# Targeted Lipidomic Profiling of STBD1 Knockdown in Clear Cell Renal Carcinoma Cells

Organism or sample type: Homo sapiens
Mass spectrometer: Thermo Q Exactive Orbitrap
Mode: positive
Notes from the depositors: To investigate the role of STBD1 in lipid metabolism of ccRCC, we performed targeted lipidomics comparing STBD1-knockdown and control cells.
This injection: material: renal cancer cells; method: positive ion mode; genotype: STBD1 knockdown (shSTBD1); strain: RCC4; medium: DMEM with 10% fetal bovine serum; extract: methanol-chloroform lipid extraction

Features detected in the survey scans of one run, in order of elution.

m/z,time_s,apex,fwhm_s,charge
610.4088,338,2.4e4,11,-
366.3230,339,3.2e4,7,-
473.2652,341,2.8e4,12,-
739.8884,341,2.6e4,10,3
886.5598,343,4.4e4,18,1
891.5151,343,2.3e4,18,1
469.5097,344,4.7e4,8,1
387.2896,346,5.3e4,15,1
673.5289,346,4.1e4,12,1
650.4765,346,3.4e4,12,1
557.5624,346,2.7e4,8,-
464.4317,346,2.5e4,7,-
955.5706,349,3.6e5,10,1
939.5967,349,3.6e5,8,1
934.6411,349,2.7e5,8,1
528.4992,349,1.6e5,10,1
550.4812,349,4.3e4,8,-
337.2738,349,3.8e4,20,1
860.5950,351,2.4e4,8,2
506.4549,353,1.2e5,10,1
836.5446,353,2.2e4,18,1
217.1045,354,2.7e4,49,-
676.4919,356,2.5e4,23,1
340.3576,358,5.8e4,6,1
629.6198,359,3.9e4,8,-
425.1976,361,4.7e4,142,-
422.3035,361,3.4e4,56,-
453.1679,361,3.0e4,46,-
670.4683,363,4.0e5,8,1
653.4418,363,2.3e5,8,1
675.4236,363,2.0e5,8,1
691.3976,363,1.5e5,8,1
754.5623,363,1.2e5,8,1
740.5469,363,1.2e5,8,1
519.3686,363,1.2e5,8,1
486.4795,363,1.2e5,8,-
711.4946,363,1.0e5,8,-
501.3581,363,7.0e4,8,-
697.4792,363,6.8e4,8,-
712.5152,363,5.7e4,8,-
385.2946,363,5.0e4,8,-
726.5322,363,4.8e4,8,1
752.3517,363,2.5e4,11,-
586.5413,363,2.3e4,8,-
325.2737,363,2.3e4,16,-
684.4837,364,5.3e4,8,1
698.5038,364,5.0e4,8,1
566.4551,364,4.1e4,15,1
337.3465,364,3.2e4,13,-
239.2248,364,2.5e4,90,-
822.4836,367,3.8e4,6,1
801.5520,367,2.3e4,6,-
585.5940,371,9.2e4,8,1
517.3455,371,6.3e4,8,-
475.2991,371,3.5e4,8,-
604.4501,371,3.0e4,7,-
539.3271,371,2.7e4,7,-
618.4658,372,7.9e4,8,-
792.5758,372,3.8e4,23,1
776.5811,374,1.8e5,12,1
468.4783,374,6.9e4,8,1
454.4989,374,5.3e4,8,1
803.5998,377,2.7e4,15,-
818.5914,379,3.1e4,23,-
852.5550,379,2.8e4,12,1
1372.7978,379,2.3e4,7,1
611.6098,380,2.4e4,7,-
600.5570,382,1.1e5,8,1
622.5391,382,3.7e4,8,1
597.4886,382,2.5e4,12,1
812.5454,384,4.2e4,20,-
368.3889,387,1.9e5,8,1
752.5229,387,1.7e5,11,1
413.2664,387,8.1e4,134,1
817.4995,387,5.5e4,21,-
795.5172,387,4.7e4,21,1
776.2324,387,4.1e4,8,-
440.2172,387,3.2e4,54,-
675.4231,389,6.4e5,8,1
691.3971,389,5.8e5,8,1
623.5042,389,1.0e5,10,1
905.5154,389,5.4e4,8,1
234.2213,389,4.2e4,10,-
813.5475,389,4.1e4,15,-
900.5610,389,3.9e4,11,-
252.2037,389,3.7e4,18,-
927.4979,389,3.5e4,5,-
883.5348,389,3.1e4,11,-
356.2792,389,2.6e4,15,-
214.2529,389,2.6e4,13,-
344.2280,389,2.5e4,24,-
841.4903,389,2.4e4,15,-
684.4835,390,4.7e5,6,1
698.4997,390,4.2e5,6,1
313.2737,390,1.9e5,16,1
519.3684,390,1.8e5,6,1
385.2937,390,9.0e4,6,-
696.4839,390,7.7e4,6,-
578.5117,390,6.6e4,10,1
614.4843,390,5.2e4,19,-
